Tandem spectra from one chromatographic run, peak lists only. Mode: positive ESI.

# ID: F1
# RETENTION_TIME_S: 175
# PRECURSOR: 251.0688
251.072 (100)
234.960 (21)
229.268 (13)
229.107 (13)
226.954 (10)
221.079 (11)
206.098 (13)
200.955 (13)
193.084 (12)
158.997 (14)
//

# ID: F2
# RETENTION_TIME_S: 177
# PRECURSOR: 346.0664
346.062 (76)
337.066 (31)
332.054 (100)
331.053 (39)
324.071 (83)
279.051 (29)
243.169 (29)
219.973 (29)
219.020 (44)
98.977 (41)
//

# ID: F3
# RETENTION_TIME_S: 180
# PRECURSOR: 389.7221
389.724 (100)
376.220 (7)
375.726 (14)
354.209 (5)
349.140 (9)
347.265 (5)
340.712 (5)
340.687 (4)
205.070 (4)
86.097 (5)
//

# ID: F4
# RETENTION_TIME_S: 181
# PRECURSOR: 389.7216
389.725 (100)
351.210 (12)
349.142 (16)
349.102 (10)
336.876 (11)
325.096 (16)
306.723 (11)
263.116 (12)
207.061 (12)
177.057 (11)
//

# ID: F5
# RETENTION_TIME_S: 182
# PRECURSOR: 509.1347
509.129 (100)
377.054 (16)
303.081 (21)
299.090 (33)
281.081 (43)
208.072 (31)
207.064 (36)
175.036 (17)
147.045 (18)
85.027 (20)
//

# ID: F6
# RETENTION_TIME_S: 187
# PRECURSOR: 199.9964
199.998 (100)
181.121 (13)
177.986 (14)
176.982 (51)
176.014 (38)
175.972 (20)
174.975 (27)
167.974 (17)
158.971 (22)
158.002 (13)
//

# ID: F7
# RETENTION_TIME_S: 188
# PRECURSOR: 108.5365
98.512 (100)
97.514 (5)
87.004 (37)
//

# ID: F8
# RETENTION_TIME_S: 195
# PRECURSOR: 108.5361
96.008 (62)
95.011 (58)
87.003 (100)
78.001 (58)
//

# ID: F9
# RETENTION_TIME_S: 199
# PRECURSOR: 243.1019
243.098 (95)
210.064 (18)
203.973 (17)
201.046 (23)
197.064 (13)
189.054 (100)
173.062 (35)
172.056 (15)
171.082 (15)
131.049 (62)
//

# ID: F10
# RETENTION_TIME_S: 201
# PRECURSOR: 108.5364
96.008 (19)
87.003 (100)
86.011 (7)
77.997 (23)
//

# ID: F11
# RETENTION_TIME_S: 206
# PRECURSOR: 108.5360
105.014 (44)
99.947 (61)
96.132 (31)
96.009 (42)
95.990 (27)
95.854 (41)
87.004 (100)
//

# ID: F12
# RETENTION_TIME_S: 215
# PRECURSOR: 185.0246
182.052 (53)
181.954 (40)
179.049 (100)
170.045 (96)
163.960 (33)
161.032 (66)
160.979 (42)
142.046 (42)
137.009 (40)
128.945 (37)
//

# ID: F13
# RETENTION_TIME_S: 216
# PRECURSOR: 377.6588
377.659 (100)
369.157 (2)
368.652 (7)
362.654 (2)
359.652 (2)
354.658 (5)
354.144 (2)
320.148 (2)
296.124 (2)
206.910 (2)
//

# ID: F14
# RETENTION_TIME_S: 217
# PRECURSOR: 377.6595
377.659 (100)
376.108 (3)
370.156 (3)
368.657 (4)
363.164 (4)
355.157 (6)
332.145 (3)
331.138 (3)
310.124 (3)
128.037 (3)
//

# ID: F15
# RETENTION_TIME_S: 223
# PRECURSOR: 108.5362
106.041 (17)
98.845 (6)
98.511 (100)
87.004 (69)
//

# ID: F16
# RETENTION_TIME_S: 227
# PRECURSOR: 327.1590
327.162 (100)
271.099 (31)
259.104 (11)
256.073 (12)
243.071 (9)
241.049 (10)
225.093 (10)
217.052 (15)
211.076 (11)
204.038 (10)
//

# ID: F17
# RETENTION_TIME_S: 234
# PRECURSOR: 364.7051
355.120 (8)
340.180 (8)
274.167 (8)
269.915 (13)
258.100 (8)
242.113 (21)
224.010 (8)
166.890 (10)
136.079 (31)
86.096 (100)
//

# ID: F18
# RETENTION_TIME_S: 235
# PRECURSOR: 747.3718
747.369 (100)
732.372 (39)
723.398 (17)
722.383 (27)
704.382 (14)
609.304 (15)
541.328 (13)
384.175 (48)
383.679 (89)
374.674 (17)
//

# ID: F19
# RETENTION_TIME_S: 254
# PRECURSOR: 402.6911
402.692 (100)
388.694 (6)
353.170 (3)
339.662 (3)
339.166 (4)
337.117 (4)
327.095 (2)
323.158 (3)
202.074 (2)
130.065 (14)
//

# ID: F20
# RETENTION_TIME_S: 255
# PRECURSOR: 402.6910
402.689 (100)
388.691 (3)
388.673 (2)
360.187 (2)
339.162 (3)
338.159 (2)
331.147 (2)
170.061 (3)
131.062 (2)
130.064 (8)
//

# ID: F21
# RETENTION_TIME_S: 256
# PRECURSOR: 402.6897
402.690 (100)
400.114 (8)
367.392 (9)
360.184 (8)
344.946 (10)
340.670 (8)
338.660 (8)
229.090 (8)
213.076 (9)
156.080 (9)
//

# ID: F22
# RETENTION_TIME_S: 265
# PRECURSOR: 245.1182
245.120 (100)
240.988 (6)
233.031 (6)
229.086 (16)
210.076 (10)
201.050 (10)
189.057 (28)
189.020 (7)
187.038 (7)
173.051 (5)
//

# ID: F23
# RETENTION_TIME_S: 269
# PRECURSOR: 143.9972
143.996 (17)
129.045 (10)
125.987 (19)
124.008 (5)
122.021 (100)
121.972 (11)
120.984 (14)
84.961 (37)
//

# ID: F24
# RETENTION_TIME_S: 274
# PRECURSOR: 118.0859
118.084 (100)
107.979 (8)
100.112 (8)
89.012 (8)
//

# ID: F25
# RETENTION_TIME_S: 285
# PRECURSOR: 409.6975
409.697 (100)
401.205 (4)
395.699 (6)
388.897 (9)
370.881 (8)
367.116 (4)
349.139 (4)
345.171 (7)
310.924 (4)
130.066 (7)
//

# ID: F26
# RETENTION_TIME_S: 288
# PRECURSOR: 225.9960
225.997 (21)
213.056 (20)
207.134 (19)
194.108 (21)
192.963 (24)
184.967 (100)
175.039 (31)
167.049 (19)
155.095 (19)
128.061 (21)
//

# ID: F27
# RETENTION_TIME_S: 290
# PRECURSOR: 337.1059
337.104 (100)
312.930 (9)
294.922 (16)
291.083 (9)
283.232 (8)
282.096 (62)
260.097 (16)
259.107 (9)
212.082 (8)
123.117 (8)
//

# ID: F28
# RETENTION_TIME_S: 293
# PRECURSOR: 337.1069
337.104 (100)
315.865 (7)
314.928 (8)
312.935 (20)
294.918 (11)
259.054 (6)
251.142 (6)
239.052 (8)
199.059 (8)
172.058 (7)
//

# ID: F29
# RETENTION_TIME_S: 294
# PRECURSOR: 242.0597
240.014 (29)
229.848 (21)
223.021 (21)
222.014 (37)
213.110 (24)
189.056 (100)
188.238 (23)
173.060 (24)
159.041 (31)
131.049 (36)
//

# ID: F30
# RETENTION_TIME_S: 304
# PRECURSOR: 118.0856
118.122 (28)
118.087 (100)
117.051 (6)
116.975 (9)
//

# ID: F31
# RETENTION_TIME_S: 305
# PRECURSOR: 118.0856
118.087 (100)
95.043 (7)
//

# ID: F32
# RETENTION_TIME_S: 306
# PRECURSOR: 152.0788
152.076 (60)
150.077 (100)
146.029 (51)
141.075 (55)
138.070 (71)
132.041 (34)
129.064 (40)
128.015 (74)
122.072 (42)
//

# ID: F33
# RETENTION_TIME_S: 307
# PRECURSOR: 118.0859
118.122 (28)
118.085 (100)
117.931 (7)
//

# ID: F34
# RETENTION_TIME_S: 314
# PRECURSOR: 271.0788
269.078 (44)
259.730 (44)
258.053 (67)
250.824 (52)
247.041 (39)
233.042 (100)
233.008 (59)
221.232 (44)
211.016 (49)
84.958 (43)
//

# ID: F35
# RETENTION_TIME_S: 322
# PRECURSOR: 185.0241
179.048 (45)
173.961 (24)
172.969 (51)
170.043 (100)
162.002 (31)
161.035 (78)
156.148 (31)
152.029 (36)
134.022 (37)
133.978 (27)
//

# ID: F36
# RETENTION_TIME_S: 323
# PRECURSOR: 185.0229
179.050 (70)
177.130 (15)
170.041 (100)
163.967 (15)
161.036 (27)
155.082 (19)
152.069 (14)
143.027 (16)
133.980 (18)
117.983 (19)
//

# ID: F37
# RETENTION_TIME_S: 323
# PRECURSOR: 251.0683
251.068 (100)
235.946 (4)
234.945 (4)
228.963 (5)
193.079 (6)
181.053 (4)
174.984 (5)
154.019 (4)
149.135 (4)
99.985 (4)
//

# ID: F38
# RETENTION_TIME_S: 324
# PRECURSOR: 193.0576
193.060 (41)
188.972 (23)
188.029 (22)
185.064 (30)
174.062 (26)
170.041 (49)
169.041 (26)
161.035 (100)
158.037 (26)
135.045 (36)
//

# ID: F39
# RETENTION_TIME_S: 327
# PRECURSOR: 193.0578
193.060 (53)
184.056 (32)
179.050 (43)
171.970 (14)
170.043 (52)
161.036 (100)
152.033 (33)
135.044 (15)
125.099 (15)
124.037 (14)
//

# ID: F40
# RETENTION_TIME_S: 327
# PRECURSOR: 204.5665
193.060 (81)
192.037 (89)
182.053 (100)
172.018 (60)
163.059 (83)
160.023 (92)
153.028 (60)
108.958 (89)
107.059 (57)
83.086 (57)
//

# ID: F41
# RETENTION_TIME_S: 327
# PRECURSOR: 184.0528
184.054 (24)
182.054 (14)
180.045 (15)
179.044 (29)
173.048 (15)
170.043 (100)
161.036 (69)
159.972 (14)
141.961 (15)
133.043 (13)
//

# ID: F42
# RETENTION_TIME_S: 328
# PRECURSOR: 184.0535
179.047 (56)
172.969 (11)
172.037 (10)
170.041 (100)
161.036 (67)
159.971 (13)
152.033 (15)
142.986 (14)
129.070 (16)
128.062 (12)
//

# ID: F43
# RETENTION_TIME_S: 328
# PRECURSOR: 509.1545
388.900 (6)
380.108 (6)
322.110 (5)
299.087 (30)
282.085 (18)
281.080 (100)
269.074 (6)
252.072 (11)
251.068 (41)
229.084 (5)
//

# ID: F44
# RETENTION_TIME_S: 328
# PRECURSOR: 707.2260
480.155 (5)
479.148 (29)
476.136 (6)
371.106 (5)
292.096 (5)
270.085 (6)
269.079 (32)
252.071 (13)
251.069 (100)
251.009 (2)
//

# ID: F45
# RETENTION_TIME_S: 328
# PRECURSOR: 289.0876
287.084 (12)
285.046 (21)
278.080 (13)
275.076 (100)
266.069 (83)
257.274 (11)
257.065 (34)
251.068 (17)
230.094 (16)
229.084 (30)
//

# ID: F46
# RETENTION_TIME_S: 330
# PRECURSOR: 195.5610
193.054 (27)
184.055 (36)
179.057 (10)
174.971 (13)
170.042 (100)
161.037 (72)
156.964 (31)
155.061 (18)
152.034 (29)
138.954 (13)
//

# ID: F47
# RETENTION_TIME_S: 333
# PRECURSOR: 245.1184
245.120 (100)
222.079 (9)
210.071 (14)
200.951 (8)
191.914 (7)
189.058 (32)
185.905 (6)
173.034 (6)
132.042 (8)
131.048 (7)
//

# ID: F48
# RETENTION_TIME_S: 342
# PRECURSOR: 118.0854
118.085 (100)
108.037 (10)
//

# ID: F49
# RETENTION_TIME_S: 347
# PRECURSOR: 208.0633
208.061 (24)
196.058 (16)
194.054 (84)
185.076 (17)
185.047 (100)
176.008 (14)
171.088 (13)
167.037 (25)
162.009 (24)
152.019 (13)
//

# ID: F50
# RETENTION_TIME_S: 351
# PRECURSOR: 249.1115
249.112 (100)
238.918 (8)
224.999 (8)
218.101 (11)
214.942 (12)
197.095 (10)
184.968 (8)
182.933 (15)
143.000 (7)
111.041 (11)
//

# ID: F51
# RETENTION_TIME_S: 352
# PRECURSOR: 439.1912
439.190 (100)
411.054 (4)
361.145 (11)
358.167 (6)
347.675 (3)
336.904 (3)
322.096 (3)
277.134 (3)
244.905 (3)
155.168 (3)
//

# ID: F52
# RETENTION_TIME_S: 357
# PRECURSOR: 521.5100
519.210 (16)
516.501 (16)
507.497 (100)
498.495 (31)
481.219 (17)
429.120 (17)
356.058 (16)
288.089 (21)
287.787 (16)
229.083 (16)
//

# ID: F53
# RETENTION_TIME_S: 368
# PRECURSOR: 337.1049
337.105 (100)
335.019 (17)
326.113 (7)
314.060 (8)
307.031 (7)
303.923 (8)
296.076 (9)
294.922 (9)
279.079 (11)
230.006 (7)
//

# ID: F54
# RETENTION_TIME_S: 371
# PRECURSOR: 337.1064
337.105 (100)
335.214 (11)
315.100 (7)
306.231 (6)
304.034 (6)
296.082 (6)
294.925 (8)
291.924 (6)
276.895 (8)
264.911 (7)
//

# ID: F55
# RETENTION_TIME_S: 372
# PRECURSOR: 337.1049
337.106 (100)
335.019 (17)
330.923 (17)
300.073 (21)
298.113 (14)
276.902 (20)
269.914 (14)
261.890 (12)
260.882 (12)
231.055 (14)
//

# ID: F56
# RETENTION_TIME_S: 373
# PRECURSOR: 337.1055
337.107 (100)
319.940 (8)
306.100 (11)
294.919 (12)
277.890 (7)
276.106 (7)
273.027 (8)
258.898 (7)
221.741 (9)
95.083 (7)
//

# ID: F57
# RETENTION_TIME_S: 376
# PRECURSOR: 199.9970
199.997 (100)
197.059 (13)
194.994 (13)
185.044 (15)
178.043 (14)
177.044 (14)
176.981 (24)
176.003 (14)
175.972 (18)
125.004 (12)
//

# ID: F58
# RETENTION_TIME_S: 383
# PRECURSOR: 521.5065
518.323 (12)
507.500 (30)
479.046 (8)
467.824 (8)
465.153 (8)
460.464 (8)
451.500 (9)
184.075 (100)
183.087 (7)
143.008 (7)
//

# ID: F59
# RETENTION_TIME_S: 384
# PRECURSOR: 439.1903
439.191 (100)
437.194 (14)
385.929 (3)
376.905 (3)
372.353 (3)
363.148 (3)
361.142 (5)
336.147 (5)
270.102 (3)
195.046 (3)
//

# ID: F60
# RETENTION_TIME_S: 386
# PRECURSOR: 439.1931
439.191 (100)
437.248 (5)
437.189 (14)
417.072 (5)
413.996 (5)
362.152 (5)
347.146 (6)
336.145 (7)
258.103 (4)
121.070 (5)
//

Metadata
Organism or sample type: Citrus sinensis
MS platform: maXis 4G
Preparation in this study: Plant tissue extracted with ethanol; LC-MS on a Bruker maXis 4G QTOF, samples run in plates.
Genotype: rootstock: Sour Orange
Health: Sick
Material: Budwood
Hlb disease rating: 4.5
Strain: Parson Brown
Data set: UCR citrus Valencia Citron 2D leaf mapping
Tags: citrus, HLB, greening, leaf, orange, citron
